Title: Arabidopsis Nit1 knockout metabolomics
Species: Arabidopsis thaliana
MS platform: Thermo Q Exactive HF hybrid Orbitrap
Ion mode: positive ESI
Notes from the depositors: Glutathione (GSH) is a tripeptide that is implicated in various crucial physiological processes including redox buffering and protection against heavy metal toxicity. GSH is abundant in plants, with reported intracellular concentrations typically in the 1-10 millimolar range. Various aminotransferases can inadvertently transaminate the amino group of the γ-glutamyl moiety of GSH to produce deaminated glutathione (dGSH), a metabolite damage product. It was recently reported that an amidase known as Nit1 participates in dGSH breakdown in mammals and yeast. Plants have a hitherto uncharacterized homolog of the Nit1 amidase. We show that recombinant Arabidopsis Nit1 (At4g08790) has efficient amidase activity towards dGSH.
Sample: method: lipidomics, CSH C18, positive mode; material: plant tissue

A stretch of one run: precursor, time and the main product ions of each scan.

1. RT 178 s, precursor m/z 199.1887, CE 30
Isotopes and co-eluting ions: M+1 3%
199.1889	100
100.0758	1
83.0857	1
74.0964	1

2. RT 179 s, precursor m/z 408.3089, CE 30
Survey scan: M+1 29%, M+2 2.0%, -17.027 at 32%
362.3028	4
266.1728	16
250.1780	77
248.1623	4
236.1613	13
221.1754	44
220.1690	2
219.0644	2
206.1516	17
192.1364	13
178.1205	16
164.1051	12
150.0896	12
137.0824	2
136.0737	9
122.0579	4
108.0418	9
94.0265	38
81.0187	100

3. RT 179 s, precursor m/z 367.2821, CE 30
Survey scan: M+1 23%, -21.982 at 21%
367.2823	100
304.2227	1

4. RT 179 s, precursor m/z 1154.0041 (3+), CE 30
1479.8639	24
1479.3657	16
1304.7976	14
1304.2960	25
1303.7939	19
1230.7654	22
1230.2620	17
1148.3259	15
836.3858	14
604.2999	24
503.2534	20
485.2430	60
390.1693	44
372.1590	100
354.1484	23
308.1608	16
289.1216	23
261.1270	18
215.1393	14
176.0378	14
120.0809	19
86.0965	57

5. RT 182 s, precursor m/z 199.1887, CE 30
199.1889	100
74.0965	1

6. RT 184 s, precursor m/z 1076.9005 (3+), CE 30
1073.6088	18
873.4948	30
775.4128	14
774.4045	44
685.3227	30
676.3604	12
675.3584	48
590.2487	13
572.2388	22
503.2171	47
489.2782	52
432.2574	20
405.1519	13
404.1488	100
376.1535	64
358.1421	20
291.0647	69
276.1562	15
201.1235	15
176.0377	25
159.0917	18
86.0965	65

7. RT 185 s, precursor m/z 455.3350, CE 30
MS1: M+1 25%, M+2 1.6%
455.3347	100
113.8383	1

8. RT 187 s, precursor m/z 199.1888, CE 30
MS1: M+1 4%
199.1889	100
74.0965	1

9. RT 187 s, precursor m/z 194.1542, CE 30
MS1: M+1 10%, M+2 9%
194.1541	100
135.0444	3
129.0731	2
104.0707	3
98.0601	1

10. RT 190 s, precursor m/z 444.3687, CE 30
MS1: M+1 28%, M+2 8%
219.0620	100
213.0373	48
157.8599	47

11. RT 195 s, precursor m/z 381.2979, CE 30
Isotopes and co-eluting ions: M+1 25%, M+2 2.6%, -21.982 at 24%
381.2979	100
95.3198	1

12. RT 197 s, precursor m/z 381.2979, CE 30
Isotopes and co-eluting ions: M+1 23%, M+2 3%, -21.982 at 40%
381.2980	100
304.2000	1

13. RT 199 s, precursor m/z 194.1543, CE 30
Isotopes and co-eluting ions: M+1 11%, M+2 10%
194.1541	100
135.0443	3
129.0724	1
104.0708	3
98.0601	1

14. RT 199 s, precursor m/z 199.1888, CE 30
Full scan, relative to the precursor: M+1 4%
199.1889	100
100.0759	1
74.0964	2

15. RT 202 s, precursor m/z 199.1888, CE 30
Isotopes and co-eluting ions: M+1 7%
199.1889	100
74.0965	1

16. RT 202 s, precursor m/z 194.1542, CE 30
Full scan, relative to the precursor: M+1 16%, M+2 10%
194.1541	100
135.0442	4
129.0730	1
104.0708	4
98.0602	1

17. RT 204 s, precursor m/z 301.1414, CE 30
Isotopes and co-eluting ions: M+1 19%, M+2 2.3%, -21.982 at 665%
301.1847	1
301.1424	100

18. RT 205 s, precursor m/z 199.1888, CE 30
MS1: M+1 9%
199.1889	100
100.0756	1
74.0966	2

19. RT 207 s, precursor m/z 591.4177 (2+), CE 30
591.4175	100
499.3561	1
147.8471	1

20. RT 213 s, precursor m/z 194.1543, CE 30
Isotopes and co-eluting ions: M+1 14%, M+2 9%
194.1542	100
135.0443	3
129.0732	2
104.0708	4
98.0603	1

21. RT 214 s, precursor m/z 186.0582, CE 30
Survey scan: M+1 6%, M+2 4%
186.0583	100
168.0479	2
106.0653	6
93.0574	1

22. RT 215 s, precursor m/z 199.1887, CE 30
199.1889	100
74.0966	1

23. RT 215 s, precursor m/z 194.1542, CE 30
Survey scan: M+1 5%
194.1541	100
135.0443	3
129.0731	2
104.0708	5
98.0603	2

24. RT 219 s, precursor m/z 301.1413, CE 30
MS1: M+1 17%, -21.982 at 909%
301.1426	100
219.0818	1

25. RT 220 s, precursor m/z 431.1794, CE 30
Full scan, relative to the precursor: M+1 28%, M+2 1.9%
431.1789	100
416.1556	1
415.1472	1
184.0735	6
86.0965	1

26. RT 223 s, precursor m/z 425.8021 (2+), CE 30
668.5323	2
667.5309	9
425.8022	8
387.2904	9
331.2638	9
185.0772	3
184.0737	100
179.1434	3
175.1488	3
125.0001	5
95.0856	3
86.0966	10
81.0700	4

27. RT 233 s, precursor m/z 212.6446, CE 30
171.6177	61
146.5435	58
145.1011	64
141.0009	100
128.6450	56
72.6612	51
71.8520	54

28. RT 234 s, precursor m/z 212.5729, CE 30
171.1177	27
157.1402	23
141.0006	100
125.0070	25
95.0493	28

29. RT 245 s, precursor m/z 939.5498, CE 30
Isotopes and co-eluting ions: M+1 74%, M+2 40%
939.5490	6
661.2503	12
629.2251	94
597.1995	3
587.2148	4
574.2054	3
569.2039	8
556.1962	100
524.1680	3
497.1826	12

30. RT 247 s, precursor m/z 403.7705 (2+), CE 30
406.3029	3
405.3000	18
350.2778	5
349.2741	33
333.7622	30
333.2608	100
331.2632	17
261.2216	19
247.2060	6
203.1545	6
179.1431	11
166.1354	4
142.0270	3
135.1168	4
121.1013	7
119.0858	3
109.1013	4
107.0858	6
95.0857	8
93.0701	9
81.0700	7
79.0544	7

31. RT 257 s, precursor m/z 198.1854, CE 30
198.1856	100

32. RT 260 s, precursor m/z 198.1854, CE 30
198.1855	100

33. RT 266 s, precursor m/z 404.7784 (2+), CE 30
667.5278	3
387.2901	3
350.2778	4
349.2743	28
334.7705	25
334.2687	100
331.2636	16
306.2795	4
261.2216	17
247.2058	6
203.1540	5
179.1433	11
175.1487	3
166.1357	3
133.1012	3
123.1168	3
121.1011	3
109.1014	5
95.0857	10
93.0702	4
83.0856	3
81.0700	12

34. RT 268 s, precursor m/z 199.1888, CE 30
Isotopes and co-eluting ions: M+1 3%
199.1889	100
74.0965	1

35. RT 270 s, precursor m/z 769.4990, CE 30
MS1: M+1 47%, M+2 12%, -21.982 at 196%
769.4952	28
597.4858	9
575.5039	11
195.0031	100
185.0770	8
184.0735	61
176.9926	3
125.0000	3
109.1013	2
95.0856	4
86.0966	5
81.0700	4

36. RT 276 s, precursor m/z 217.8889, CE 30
162.0263	67
151.2347	59
145.0000	100
122.8005	51

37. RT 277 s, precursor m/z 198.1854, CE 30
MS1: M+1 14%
198.1855	100
97.1012	1
83.0856	1

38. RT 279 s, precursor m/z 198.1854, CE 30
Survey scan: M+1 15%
198.1855	100
97.1012	1
83.0857	1

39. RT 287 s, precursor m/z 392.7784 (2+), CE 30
643.5314	3
405.3000	18
350.2773	3
349.2743	25
331.2634	14
322.7704	22
322.2686	100
282.2791	4
261.2215	15
247.2058	6
239.2361	3
203.1540	4
179.1433	8
166.1356	4
150.0268	7
149.0236	12
109.1014	3
95.0858	6
85.1013	5
83.0857	4
81.0700	4
71.0857	8

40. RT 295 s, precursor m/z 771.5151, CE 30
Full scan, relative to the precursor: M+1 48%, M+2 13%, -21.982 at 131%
771.5120	19
599.5013	5
577.5189	10
574.4915	3
338.2781	2
337.2733	2
312.2613	3
311.2583	3
195.0030	86
185.0769	14
184.0734	100
176.9924	3
125.0000	5
109.1012	2
95.0856	4
86.0965	9
83.0856	3
81.0700	4

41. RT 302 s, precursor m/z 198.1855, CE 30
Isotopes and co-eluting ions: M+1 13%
198.1855	100
97.1013	1
83.0857	1

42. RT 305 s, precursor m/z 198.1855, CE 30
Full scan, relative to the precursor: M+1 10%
198.1855	100
83.0858	1

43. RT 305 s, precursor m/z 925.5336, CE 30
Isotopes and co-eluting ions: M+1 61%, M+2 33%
847.5002	4
682.2653	4
647.2197	4
615.2466	30
614.2411	4
597.2348	100
583.2167	3
569.2413	48
555.2249	18
553.2475	13
540.2005	4
538.2204	5
537.2142	25
525.2124	7
524.2092	4
521.2197	5
513.2161	3
509.2193	38
495.2034	68
482.1909	12
481.1862	65
455.2082	7

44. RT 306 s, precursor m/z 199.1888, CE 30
199.1889	100
74.0966	2

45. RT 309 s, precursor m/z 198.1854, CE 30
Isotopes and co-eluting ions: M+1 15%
198.1855	100
83.0857	1

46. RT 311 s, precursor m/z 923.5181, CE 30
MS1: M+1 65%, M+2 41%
663.6124	3
645.2199	27
644.2122	16
613.1932	10
612.1867	2
585.1989	100
557.2042	6
539.1932	9
512.1697	2
511.1576	4
485.1822	3
484.1750	3
483.1636	4
467.1721	3
457.1879	2

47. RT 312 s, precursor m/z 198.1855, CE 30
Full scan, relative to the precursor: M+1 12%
198.1855	100
97.1013	1
83.0857	1

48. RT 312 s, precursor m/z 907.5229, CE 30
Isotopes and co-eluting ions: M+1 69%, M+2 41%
629.2247	22
628.2167	11
601.2303	3
597.1984	13
596.1911	2
569.2033	100
541.2087	13
512.2066	2
496.1738	5
495.1656	7
469.1872	3
468.1796	2
467.1714	3
441.1925	4

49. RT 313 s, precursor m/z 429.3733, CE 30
429.3731	66
411.3615	3
401.3387	3
275.2010	2
247.1702	2
233.1540	4
219.1383	7
205.1225	14
201.1275	4
191.1068	12
187.1118	3
177.0912	11
175.1118	6
165.0912	100
163.1119	22
149.0964	8
109.1014	3
95.0857	5
85.1013	5
83.0855	3
81.0700	3
71.0857	8

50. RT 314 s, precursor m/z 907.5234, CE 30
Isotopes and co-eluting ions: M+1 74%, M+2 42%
847.4990	2
629.2244	27
628.2167	13
601.2296	3
597.1983	14
596.1916	2
569.2032	100
541.2087	12
496.1735	4
495.1652	5
469.1872	2
441.1924	3

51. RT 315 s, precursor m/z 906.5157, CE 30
906.5139	12
628.2168	100
596.1900	7
569.2034	10
568.1912	2
527.1921	2
495.1666	35
481.1884	5

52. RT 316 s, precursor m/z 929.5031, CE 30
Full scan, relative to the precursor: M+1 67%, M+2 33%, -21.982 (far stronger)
929.5019	42
651.2068	75
650.1989	11
635.1727	2
619.1796	15
618.1725	6
606.2100	3
593.2010	2
591.1853	39
577.1702	10
575.1906	95
574.1828	100
563.1554	3
547.1958	2
546.1900	4

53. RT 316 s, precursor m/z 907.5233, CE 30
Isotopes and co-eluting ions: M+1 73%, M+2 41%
629.2246	20
628.2167	12
601.2301	3
597.1987	13
596.1895	2
569.2036	100
541.2089	13
496.1736	4
495.1659	6
469.1872	3
467.1704	2
441.1929	3

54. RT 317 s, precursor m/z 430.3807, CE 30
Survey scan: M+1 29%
430.3805	100
205.1225	9
166.0949	2
165.0912	65
164.0834	33
136.0886	2

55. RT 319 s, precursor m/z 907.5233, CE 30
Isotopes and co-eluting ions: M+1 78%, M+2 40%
629.2252	20
628.2175	11
601.2296	3
597.1984	11
569.2037	100
541.2092	15
513.2166	3
512.2071	3
496.1740	7
495.1659	10
469.1877	5
468.1796	4
467.1712	4
441.1927	6

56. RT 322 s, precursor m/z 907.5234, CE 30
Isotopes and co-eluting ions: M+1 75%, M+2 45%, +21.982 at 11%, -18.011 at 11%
629.2252	26
628.2173	16
601.2295	3
597.1987	12
569.2038	100
553.2200	4
541.2093	14
496.1732	5
495.1654	7
469.1887	3
468.1774	2
467.1726	3
441.1925	4

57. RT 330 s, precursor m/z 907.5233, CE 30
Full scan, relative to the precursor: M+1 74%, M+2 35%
819.5065	5
629.2250	30
628.2169	30
601.2297	5
600.2231	4
597.1979	3
569.2037	100
541.2091	25
512.2079	2
496.1740	5
495.1663	14
469.1877	2
468.1803	3
467.1717	4
441.1927	4

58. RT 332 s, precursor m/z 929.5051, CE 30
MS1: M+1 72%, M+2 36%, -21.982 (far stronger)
901.5101	16
825.4912	4
651.2068	90
650.1990	38
635.1750	5
623.2111	3
619.1794	2
618.1790	3
607.2139	2
606.2103	11
591.1849	17
578.1755	2
577.1707	26
575.1920	17
574.1827	100
563.1518	3
547.2001	4
546.1901	5

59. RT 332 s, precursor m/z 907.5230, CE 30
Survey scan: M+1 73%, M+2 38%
819.5073	6
629.2245	33
628.2168	32
601.2301	6
600.2216	5
569.2036	100
541.2090	28
496.1733	5
495.1660	13
469.1868	3
468.1802	3
467.1711	4
441.1929	4

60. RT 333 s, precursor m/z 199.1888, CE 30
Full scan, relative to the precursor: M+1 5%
199.1889	100
74.0966	2

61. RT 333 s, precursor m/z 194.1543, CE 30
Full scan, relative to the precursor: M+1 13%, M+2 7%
194.1542	100
135.0443	3
129.0731	2
104.0709	3
98.0606	1

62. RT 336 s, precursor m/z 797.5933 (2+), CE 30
809.5860	10
808.5839	19
787.6039	6
786.6010	11
750.5161	4
749.5101	9
626.5214	5
625.5179	10
603.5411	3
502.3303	5
185.0771	6
184.0735	100
146.9819	18
125.0000	4
95.0855	2
86.0965	17
81.0698	2

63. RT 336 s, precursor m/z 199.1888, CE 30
199.1889	100
74.0964	2
